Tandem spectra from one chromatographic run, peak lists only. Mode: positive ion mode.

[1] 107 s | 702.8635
**above 70% of base peak** 226.9512
**10-30%** 158.9637, 362.9249
**below 10%** 90.9770, 242.9246, 294.9393, 430.9137

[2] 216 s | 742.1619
**above 70% of base peak** 573.0887
**10-30%** 334.8694, 423.1473
**below 10%** 95.9614, 123.0445, 334.9338, 362.9764, 438.1786, 567.0844, 582.4784

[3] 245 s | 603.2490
**above 70% of base peak** 339.1113, 585.2371
**30-70%** 321.1013, 567.2245, 603.2505
**10-30%** 277.0745, 295.0847, 303.0924, 309.1007, 334.8546, 334.8928
**below 10%** 82.9032, 124.9004, 249.8398, 314.1262, 357.1200, 423.0951, 524.9689

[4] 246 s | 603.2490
**above 70% of base peak** 321.1005, 339.1112, 567.2271, 585.2366
**30-70%** 603.2515
**10-30%** 309.1006
**below 10%** 232.1750, 259.0617, 277.0748, 285.0074, 303.0897, 357.1222, 381.3030, 484.6886, 555.2369

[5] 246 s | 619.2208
**above 70% of base peak** 583.1973
**30-70%** 319.0626
**10-30%** 334.8356, 334.8728, 337.0713, 539.2119, 601.2075
**below 10%** 77.1074, 293.0822, 307.0621, 346.4301, 430.1052, 470.6747, 494.8189, 551.5033

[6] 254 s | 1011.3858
**above 70% of base peak** 1011.3831
**30-70%** 538.1711, 769.2568
**10-30%** 510.1759, 595.1914, 682.2247, 751.2471, 993.3705
**below 10%** 497.1215, 527.1324, 625.2040, 664.2117, 741.2614, 768.2716, 786.2832, 837.3265, 975.3630, 983.3871

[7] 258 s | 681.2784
**above 70% of base peak** 319.1284
**30-70%** 301.1177
**10-30%** 337.1387
**below 10%** 140.0702, 143.9884, 148.0693, 204.0654, 206.0804, 259.1082, 279.9471, 285.1217, 303.1335, 334.8338, 334.8783, 423.0836, 491.1692

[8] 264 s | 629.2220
**above 70% of base peak** 629.2195
**30-70%** 205.0469
**10-30%** 334.8555
**below 10%** 50.9512, 82.9065, 106.0962, 219.0639, 309.1476, 334.9187, 360.1715

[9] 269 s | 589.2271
**above 70% of base peak** 589.2244
**10-30%** 334.7957, 334.8352
**below 10%** 220.8858, 334.9069, 422.9893, 429.0694, 551.9736

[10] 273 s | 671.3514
**above 70% of base peak** 438.2133, 526.2767
**30-70%** 197.0707, 325.1293, 509.2502, 554.2705
**10-30%** 342.1547, 382.1395, 413.1930, 421.1858, 481.2523
**below 10%** 86.0970, 216.1135, 237.0664, 254.0918, 308.1024, 393.1919, 487.2307

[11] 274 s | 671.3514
**above 70% of base peak** 438.2132, 526.2769
**30-70%** 197.0708, 325.1288, 509.2501, 554.2714
**10-30%** 216.1128, 254.0918, 342.1557, 382.1393, 413.1927, 421.1869, 487.2297
**below 10%** 86.0969, 237.0653, 393.1921, 481.2569, 537.2457

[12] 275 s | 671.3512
**above 70% of base peak** 438.2142, 509.2507, 526.2764
**30-70%** 197.0707, 325.1295, 554.2728
**10-30%** 216.1131, 237.0664, 342.1555, 413.1916, 421.1855, 483.2339, 487.2318, 537.2459
**below 10%** 86.0970, 254.0922, 382.1418, 481.2550

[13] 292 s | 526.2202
**above 70% of base peak** 325.1180
**30-70%** 353.1121, 494.1922
**10-30%** 166.0861, 204.0654, 329.1123, 341.1126, 343.1278
**below 10%** 138.0910, 313.1174, 334.8495, 334.8906, 335.1005, 385.1385, 421.2627, 452.1788, 476.1836, 508.2076

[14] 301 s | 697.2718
**above 70% of base peak** 145.0858
**10-30%** 127.0754, 211.0755, 253.0850, 309.1108, 334.8743
**below 10%** 71.0498, 82.9037, 113.0604, 131.0701, 191.0910, 223.0744, 263.1059, 267.0997, 291.1010, 369.1395, 423.1742, 478.3727

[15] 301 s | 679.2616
**above 70% of base peak** 145.0858
**10-30%** 127.0750, 211.0755, 253.0855, 267.1015, 273.0917, 291.1003, 309.1118, 334.7944, 334.8349
**below 10%** 127.0393, 225.0902, 241.0849, 261.0901, 279.0993, 281.1166, 327.1234, 423.0541

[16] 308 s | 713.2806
**above 70% of base peak** 713.2754
**10-30%** 205.0473, 307.1139, 334.8947, 425.1567
**below 10%** 61.9465, 82.9088, 215.8659, 293.0982, 334.8595, 334.9463, 412.1477, 574.7963

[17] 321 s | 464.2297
**above 70% of base peak** 401.1589
**10-30%** 219.1013, 231.1012, 419.1692
**below 10%** 183.0653, 217.0854, 218.0936, 337.1076, 369.1328, 464.2305

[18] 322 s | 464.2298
**above 70% of base peak** 401.1588
**10-30%** 219.1012, 231.1012, 419.1691
**below 10%** 183.0650, 217.0857, 218.0932, 337.1064, 369.1331, 464.2272

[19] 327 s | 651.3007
**above 70% of base peak** 651.2972
**10-30%** 317.0845, 334.8988, 357.2039
**below 10%** 106.9813, 334.9368, 334.9531, 372.3776, 379.3947

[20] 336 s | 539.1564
**above 70% of base peak** 251.0545
**30-70%** 247.0963, 289.1058
**10-30%** 175.0391, 177.0551, 205.0492, 221.0437, 259.0966, 301.1078, 327.1216, 334.9346, 539.1541
**below 10%** 191.0335, 193.0490, 204.1247, 334.8973, 369.1337, 448.8620

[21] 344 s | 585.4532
**above 70% of base peak** 585.4481
**10-30%** 81.0704, 95.0860, 109.1012, 121.1012, 133.1011, 135.1166, 147.1166, 334.8975, 493.4041, 567.4394
**below 10%** 67.0550, 107.0858, 119.0853, 307.2278, 334.9532, 335.2572, 550.0530

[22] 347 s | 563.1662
**above 70% of base peak** 443.1218
**30-70%** 461.1317
**10-30%** 387.1320, 405.1423
**below 10%** 81.0702, 137.1316, 177.0881, 207.0979, 232.9961, 253.1415, 334.8555, 334.8967, 341.1260, 369.1222, 429.1432, 484.1504, 485.1385, 503.1413

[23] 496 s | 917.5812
**above 70% of base peak** 639.2798
**30-70%** 579.2618, 607.2544, 621.2712, 885.5527, 917.5739
**10-30%** 503.2429, 551.2696, 552.2634, 565.2432, 606.2466, 638.2713, 899.5491
**below 10%** 517.2198, 521.2543, 547.2363, 589.2455, 799.5484

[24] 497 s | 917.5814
**above 70% of base peak** 639.2800
**30-70%** 579.2614, 607.2543, 621.2714, 917.5739
**10-30%** 503.2428, 521.2537, 551.2704, 552.2640, 565.2433, 606.2477, 638.2722, 885.5512, 899.5419
**below 10%** 547.2346, 580.2687, 589.2480, 799.5510

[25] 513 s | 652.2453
**above 70% of base peak** 313.2733, 372.9882
**30-70%** 611.2171
**10-30%** 280.9408, 298.9514, 336.9677, 354.9758, 385.2036
**below 10%** 198.9691, 230.9950, 262.9305, 270.9559, 273.0050, 312.9675, 329.1765, 414.0150, 471.2390, 593.1998

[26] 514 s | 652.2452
**above 70% of base peak** 313.2731, 372.9877
**30-70%** 611.2171
**10-30%** 298.9515, 312.9679, 336.9678, 354.9775, 385.2022
**below 10%** 198.9681, 230.9942, 262.9309, 270.9565, 280.9408, 329.1789, 335.0970, 347.1881, 551.2009, 593.2097

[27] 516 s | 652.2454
**above 70% of base peak** 313.2734, 372.9877
**30-70%** 611.2178
**10-30%** 262.9306, 298.9512, 329.1776, 336.9659, 354.9773, 385.2036
**below 10%** 71.0862, 198.9687, 230.9954, 280.9418, 373.0329, 414.0122, 471.2444, 593.2029, 624.9462

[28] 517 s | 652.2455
**above 70% of base peak** 313.2728, 372.9885
**30-70%** 611.2184
**10-30%** 198.9687, 298.9522, 336.9665, 354.9775, 385.2044
**below 10%** 83.9861, 230.9948, 262.9298, 270.9572, 312.9666, 318.9509, 347.1861, 453.2300, 593.2161, 634.2558

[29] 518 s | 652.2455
**above 70% of base peak** 313.2731, 372.9877
**30-70%** 611.2175
**10-30%** 198.9679, 262.9305, 298.9515, 312.9675, 336.9666, 354.9788, 385.2017
**below 10%** 52.0215, 56.9238, 97.9426, 103.1274, 104.9258, 509.1816

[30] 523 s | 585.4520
**above 70% of base peak** 585.4476
**10-30%** 95.0858, 109.1012, 133.1010, 135.1166, 307.2268, 335.1064, 567.4395
**below 10%** 81.0704, 93.0703, 121.1011, 159.1161, 161.1331, 261.2198, 309.2416, 335.1474, 335.2591, 493.4029

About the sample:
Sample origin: Desmodium canadense
Instrument: Orbitrap Fusion
Study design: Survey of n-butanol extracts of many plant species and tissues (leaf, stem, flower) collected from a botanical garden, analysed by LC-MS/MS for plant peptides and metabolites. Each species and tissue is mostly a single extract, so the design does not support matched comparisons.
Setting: botanical garden, adult live plants
Material: stem
Data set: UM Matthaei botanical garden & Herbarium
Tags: Plant peptides
